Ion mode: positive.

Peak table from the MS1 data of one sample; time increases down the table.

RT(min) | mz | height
16.11 | 715.470 | 6.6e1
16.11 | 729.461 | 6.4e1
16.11 | 608.296 | 4.5e1
16.12 | 754.515 | 1.5e2
16.12 | 730.499 | 9.0e1
16.12 | 802.536 | 5.8e1
16.13 | 710.372 | 8.6e1
16.13 | 714.471 | 1.1e2
16.13 | 108.907 | 8.6e1
16.13 | 315.194 | 5.3e1
16.13 | 102.073 | 5.3e1
16.14 | 672.426 | 9.8e1
16.14 | 383.258 | 6.0e1
16.14 | 383.365 | 5.7e1
16.14 | 595.469 | 5.3e1
16.15 | 674.439 | 1.1e2
16.15 | 336.323 | 6.7e1
16.15 | 729.445 | 5.8e1
16.15 | 351.245 | 5.1e1
16.16 | 713.450 | 7.9e1
16.16 | 317.208 | 6.4e1
16.16 | 633.411 | 6.3e1
16.16 | 802.522 | 5.6e1
16.16 | 654.296 | 4.5e1
16.16 | 351.251 | 4.2e1
16.16 | 467.279 | 4.2e1
16.17 | 690.458 | 7.7e1
16.17 | 549.292 | 6.8e1
16.17 | 425.376 | 5.8e1
16.17 | 724.481 | 5.1e1
16.17 | 649.410 | 4.3e1
16.18 | 640.281 | 1.2e2
16.18 | 599.412 | 1.1e2
16.18 | 585.427 | 8.5e1
16.18 | 567.416 | 6.5e1
16.18 | 602.429 | 6.5e1
16.18 | 551.287 | 6.0e1
16.18 | 391.281 | 5.5e1
16.18 | 310.306 | 5.4e1
16.18 | 616.411 | 5.2e1
16.18 | 367.262 | 4.8e1
16.19 | 712.453 | 8.3e1
16.19 | 584.416 | 7.0e1
16.19 | 535.392 | 3.9e1
16.20 | 583.419 | 8.3e1
16.20 | 597.491 | 4.9e1
16.21 | 106.907 | 8.9e1
16.21 | 144.983 | 5.2e1
16.21 | 177.055 | 4.0e1
16.22 | 383.359 | 5.1e1
16.23 | 102.128 | 9.0e1
16.23 | 738.541 | 5.5e1
16.23 | 103.958 | 4.4e1
16.24 | 716.568 | 1.2e2
16.24 | 513.378 | 5.4e1
16.24 | 554.504 | 3.9e1
16.24 | 491.371 | 3.9e1
16.26 | 257.130 | 8.2e1
16.26 | 716.213 | 4.2e1
16.27 | 595.250 | 1.1e2
16.27 | 677.266 | 8.3e1
16.27 | 283.144 | 6.5e1
16.28 | 1252.554 | 5.5e1
16.28 | 1295.568 | 4.9e1
16.28 | 1277.562 | 4.8e1
16.29 | 613.255 | 1.8e2
16.29 | 662.296 | 1.5e2
16.29 | 1245.565 | 1.5e2
16.29 | 684.275 | 1.2e2
16.29 | 716.320 | 1.0e2
16.29 | 1279.562 | 9.7e1
16.29 | 1228.561 | 9.6e1
16.29 | 612.957 | 8.4e1
16.29 | 721.278 | 7.9e1
16.29 | 730.298 | 6.6e1
16.29 | 1252.534 | 6.0e1
16.29 | 723.290 | 5.7e1
16.29 | 614.249 | 5.0e1
16.30 | 710.297 | 1.5e2
16.30 | 1820.874 | 5.9e1
16.30 | 1216.075 | 5.6e1
16.30 | 614.443 | 5.5e1
16.30 | 1243.543 | 3.9e1
16.30 | 1319.502 | 3.9e1
16.30 | 705.279 | 2.0e2
16.30 | 612.553 | 2.0e2
16.30 | 714.302 | 1.6e2
16.30 | 611.374 | 1.4e2
16.30 | 682.323 | 1.4e2
16.30 | 691.290 | 1.0e2
16.30 | 697.304 | 9.5e1
16.30 | 1280.581 | 8.6e1
16.30 | 751.170 | 6.5e1
16.30 | 627.286 | 5.4e1
16.30 | 613.066 | 4.8e1
16.30 | 1321.503 | 4.6e1
16.30 | 731.283 | 4.4e1
16.30 | 881.614 | 4.1e1
16.31 | 678.293 | 1.9e2
16.31 | 605.838 | 1.8e2
16.31 | 698.318 | 1.7e2
16.31 | 687.279 | 1.7e2
16.31 | 612.547 | 1.6e2
16.31 | 1261.564 | 1.3e2
16.31 | 741.278 | 1.3e2
16.31 | 702.287 | 1.1e2
16.31 | 1227.557 | 9.2e1
16.31 | 693.299 | 9.1e1
16.31 | 744.284 | 9.1e1
16.31 | 726.299 | 6.9e1
16.31 | 1231.577 | 6.3e1
16.31 | 746.295 | 5.3e1
16.31 | 735.293 | 4.8e1
16.32 | 699.295 | 1.3e2
16.32 | 728.285 | 1.3e2
16.32 | 717.293 | 1.2e2
16.32 | 711.290 | 1.2e2
16.32 | 716.329 | 8.2e1
16.32 | 613.953 | 7.1e1
16.32 | 740.283 | 5.8e1
16.32 | 1244.556 | 5.1e1
16.32 | 1319.529 | 5.1e1
16.32 | 644.281 | 4.5e1
16.33 | 683.288 | 2.0e2
16.33 | 706.282 | 9.4e1
16.33 | 715.296 | 7.2e1
16.33 | 650.296 | 6.9e1
16.33 | 724.304 | 5.8e1
16.33 | 283.143 | 4.7e1
16.33 | 660.276 | 4.7e1
16.33 | 320.139 | 4.3e1
16.34 | 608.536 | 2.0e2
16.34 | 666.324 | 1.7e2
16.34 | 717.283 | 1.1e2
16.34 | 733.271 | 6.0e1
16.34 | 627.278 | 5.9e1
16.35 | 683.277 | 1.8e2
16.35 | 643.293 | 9.8e1
16.35 | 707.291 | 8.4e1
16.35 | 626.287 | 7.1e1
16.35 | 273.126 | 5.2e1
16.35 | 837.593 | 4.7e1
16.35 | 685.286 | 1.8e2
16.35 | 703.288 | 1.1e2
16.35 | 389.135 | 7.6e1
16.35 | 581.242 | 5.5e1
16.36 | 1211.562 | 6.3e1
16.36 | 876.673 | 5.4e1
16.36 | 557.422 | 4.4e1
16.37 | 947.514 | 1.4e2
16.37 | 832.641 | 9.1e1
16.37 | 567.440 | 8.5e1
16.37 | 948.514 | 7.5e1
16.37 | 307.228 | 5.9e1
16.38 | 335.256 | 9.1e1
16.38 | 669.268 | 7.8e1
16.38 | 876.659 | 5.0e1
16.38 | 934.541 | 4.1e1
16.39 | 928.589 | 1.3e2
16.39 | 541.386 | 6.3e1
16.39 | 789.616 | 5.9e1
16.39 | 905.486 | 5.1e1
16.40 | 900.526 | 7.0e1
16.40 | 541.376 | 5.5e1
16.41 | 501.357 | 5.9e1
16.41 | 860.505 | 5.4e1
16.41 | 461.321 | 4.8e1
16.41 | 820.468 | 4.3e1
16.42 | 780.557 | 1.6e2
16.42 | 716.570 | 1.5e2
16.42 | 554.509 | 7.6e1
16.42 | 684.263 | 5.2e1
16.42 | 793.568 | 4.8e1
16.43 | 295.264 | 1.1e2
16.43 | 750.529 | 4.2e1
16.44 | 744.587 | 1.2e2
16.44 | 311.259 | 3.9e1
16.46 | 610.070 | 9.7e1
16.46 | 108.907 | 9.3e1
16.46 | 756.559 | 5.8e1
16.46 | 749.536 | 5.4e1
16.46 | 658.284 | 4.6e1
16.46 | 1215.581 | 4.3e1
16.47 | 656.277 | 1.4e2
16.47 | 671.265 | 1.1e2
16.47 | 808.560 | 5.9e1
16.49 | 700.559 | 1.3e2
16.49 | 611.453 | 5.3e1
16.50 | 687.261 | 4.5e1
16.51 | 656.530 | 1.2e2
16.51 | 103.958 | 4.9e1
16.51 | 614.478 | 4.4e1
16.52 | 578.252 | 5.4e1
16.52 | 613.496 | 8.1e1
16.53 | 932.623 | 4.7e1
16.55 | 762.521 | 5.7e1
16.56 | 568.475 | 6.9e1
16.57 | 583.434 | 5.1e1
16.58 | 391.287 | 4.5e1
16.58 | 654.286 | 4.3e1
16.59 | 437.147 | 6.1e1
16.59 | 524.455 | 5.9e1
16.59 | 435.148 | 5.6e1
16.60 | 524.446 | 4.2e1
16.61 | 106.907 | 9.8e1
16.62 | 429.370 | 5.4e1
16.63 | 623.282 | 4.9e1
16.64 | 377.217 | 1.2e2
16.65 | 571.432 | 1.1e2
16.65 | 750.518 | 1.0e2
16.66 | 279.157 | 1.8e2
16.66 | 261.144 | 4.3e1
16.68 | 167.034 | 8.7e1
16.68 | 700.577 | 4.3e1
16.70 | 259.189 | 7.9e1
16.71 | 637.293 | 5.3e1
16.74 | 102.076 | 8.4e1
16.76 | 655.288 | 4.3e1
16.77 | 102.073 | 7.4e1
16.79 | 639.277 | 5.4e1
16.83 | 142.097 | 5.6e1
16.84 | 691.350 | 5.8e1
16.87 | 639.286 | 6.4e1
16.88 | 559.432 | 8.1e1
16.88 | 739.519 | 7.1e1
16.90 | 589.476 | 6.3e1
16.93 | 732.461 | 5.0e1
16.94 | 541.388 | 1.4e2
16.95 | 778.547 | 1.0e2
16.95 | 685.426 | 4.7e1
16.95 | 747.506 | 8.5e1
16.95 | 926.588 | 4.8e1
16.95 | 475.341 | 4.7e1
16.95 | 836.563 | 4.4e1
16.96 | 336.258 | 1.6e2
16.96 | 832.571 | 7.0e1
16.96 | 542.397 | 5.1e1
16.97 | 848.583 | 1.0e2
16.97 | 826.550 | 9.1e1
16.98 | 793.568 | 1.7e2
16.98 | 729.495 | 1.1e2
16.98 | 831.578 | 1.1e2
16.98 | 583.435 | 4.7e1
16.99 | 336.264 | 1.5e2
16.99 | 693.368 | 1.5e2
16.99 | 788.531 | 1.3e2
16.99 | 847.576 | 8.5e1
16.99 | 515.371 | 8.1e1
16.99 | 233.188 | 6.2e1
16.99 | 337.269 | 6.0e1
16.99 | 309.235 | 5.4e1
16.99 | 584.440 | 4.0e1
17.00 | 461.326 | 1.1e2
17.00 | 810.547 | 8.0e1
17.00 | 789.523 | 7.4e1
17.00 | 645.403 | 4.5e1
17.00 | 1084.844 | 4.4e1
17.00 | 685.437 | 4.2e1
17.01 | 501.355 | 1.3e2
17.01 | 810.534 | 7.8e1
17.01 | 767.540 | 7.2e1
17.02 | 698.449 | 1.8e2
17.02 | 759.425 | 6.1e1
17.02 | 800.481 | 5.0e1
17.02 | 663.385 | 4.6e1
17.02 | 605.362 | 4.5e1
17.02 | 692.416 | 4.2e1
17.03 | 658.421 | 1.0e2
17.03 | 952.610 | 1.0e2
17.03 | 720.415 | 9.5e1
17.03 | 743.434 | 5.6e1
17.03 | 659.416 | 5.5e1
17.04 | 610.188 | 1.1e2
17.04 | 699.444 | 6.1e1
17.04 | 703.428 | 5.9e1
17.04 | 612.190 | 5.9e1
17.04 | 772.495 | 4.7e1
17.05 | 952.598 | 1.0e2
17.05 | 536.166 | 5.3e1
17.06 | 611.181 | 6.5e1
17.07 | 106.907 | 9.6e1
17.07 | 144.985 | 4.9e1
17.07 | 651.294 | 4.1e1
17.10 | 517.298 | 1.2e2
17.11 | 520.300 | 4.8e1
17.12 | 928.576 | 1.1e2
17.12 | 976.563 | 7.4e1
17.12 | 570.437 | 5.0e1
17.14 | 569.421 | 8.6e1
17.14 | 848.507 | 7.1e1
17.15 | 975.549 | 1.3e2
17.15 | 621.272 | 8.0e1
17.15 | 445.361 | 6.9e1
17.15 | 529.389 | 6.1e1
17.15 | 596.476 | 5.5e1
17.15 | 933.536 | 5.2e1
17.16 | 419.318 | 1.3e2
17.16 | 391.282 | 1.2e2
17.16 | 111.117 | 1.0e2
17.16 | 429.376 | 7.9e1
17.16 | 371.312 | 7.0e1
17.16 | 853.421 | 5.9e1
17.16 | 651.277 | 5.5e1
17.16 | 109.102 | 4.8e1
17.16 | 125.132 | 4.6e1
17.16 | 655.279 | 4.4e1
17.16 | 190.957 | 4.3e1
17.16 | 785.478 | 4.3e1
17.16 | 324.326 | 4.0e1
17.17 | 419.313 | 1.1e2
17.17 | 267.267 | 8.7e1
17.17 | 142.098 | 7.0e1
17.17 | 429.368 | 6.8e1
17.17 | 489.352 | 6.7e1
17.17 | 336.262 | 5.8e1
17.17 | 1043.489 | 5.4e1
17.17 | 465.228 | 4.2e1
17.17 | 615.491 | 1.4e2
17.17 | 489.357 | 6.8e1
17.17 | 430.377 | 4.0e1
17.18 | 409.380 | 1.5e2
17.18 | 595.475 | 1.0e2
17.18 | 1045.501 | 6.6e1
17.18 | 597.490 | 4.7e1
17.18 | 182.190 | 4.3e1
17.23 | 529.392 | 5.9e1
17.23 | 1043.499 | 5.2e1
17.25 | 770.584 | 6.3e1
17.28 | 888.537 | 7.2e1
17.28 | 144.985 | 4.2e1
17.28 | 327.254 | 6.1e1
17.29 | 234.965 | 4.4e1
17.30 | 190.960 | 4.8e1
17.30 | 236.963 | 4.3e1
17.31 | 188.959 | 4.8e1
17.33 | 489.350 | 4.6e1
17.34 | 489.359 | 5.0e1
17.34 | 889.538 | 4.1e1
17.34 | 108.907 | 9.7e1
17.36 | 929.578 | 4.5e1
17.37 | 860.678 | 4.6e1
17.38 | 848.503 | 7.6e1
17.38 | 102.074 | 6.8e1
17.38 | 338.339 | 5.1e1
17.39 | 663.461 | 7.1e1
17.39 | 569.431 | 5.7e1
17.43 | 700.462 | 9.1e1
17.43 | 503.371 | 7.6e1
17.43 | 609.302 | 4.8e1
17.44 | 787.480 | 1.7e2
17.44 | 309.239 | 1.5e2
17.44 | 855.422 | 1.3e2
17.44 | 740.497 | 1.1e2
17.44 | 698.447 | 1.0e2
17.44 | 772.612 | 6.3e1
17.44 | 660.435 | 6.2e1
17.44 | 463.336 | 5.5e1
17.44 | 858.416 | 4.8e1
17.44 | 770.565 | 4.4e1
17.45 | 658.414 | 5.5e1
17.45 | 720.421 | 5.5e1
17.45 | 848.509 | 5.5e1
17.45 | 501.358 | 5.1e1
17.45 | 762.456 | 5.1e1
17.45 | 543.403 | 4.6e1
17.45 | 701.449 | 4.6e1
17.45 | 461.326 | 3.9e1
17.45 | 307.224 | 7.0e1
17.46 | 777.505 | 4.6e1
17.48 | 813.497 | 1.9e2
17.48 | 337.270 | 7.1e1
17.48 | 686.447 | 6.9e1
17.48 | 571.435 | 4.2e1
17.49 | 818.586 | 1.6e2
17.49 | 529.389 | 1.3e2
17.49 | 757.528 | 5.5e1
17.49 | 885.425 | 4.1e1
17.49 | 749.474 | 3.9e1
17.50 | 814.495 | 8.8e1
17.50 | 633.399 | 5.7e1
17.50 | 507.366 | 4.3e1
17.50 | 775.533 | 4.3e1
17.50 | 806.579 | 4.0e1
17.51 | 726.486 | 1.4e2
17.51 | 489.358 | 1.2e2
17.51 | 686.452 | 1.1e2
17.51 | 727.480 | 7.8e1
17.51 | 771.470 | 6.4e1
17.51 | 731.458 | 5.8e1
17.52 | 787.448 | 4.4e1
17.53 | 748.448 | 8.4e1
17.55 | 954.615 | 1.6e2
17.56 | 236.966 | 4.4e1
17.56 | 848.506 | 5.1e1
17.56 | 234.967 | 4.6e1
17.58 | 182.190 | 1.1e2
17.58 | 102.073 | 6.1e1
17.60 | 144.983 | 1.3e2
17.60 | 103.957 | 8.9e1
17.60 | 342.264 | 7.9e1
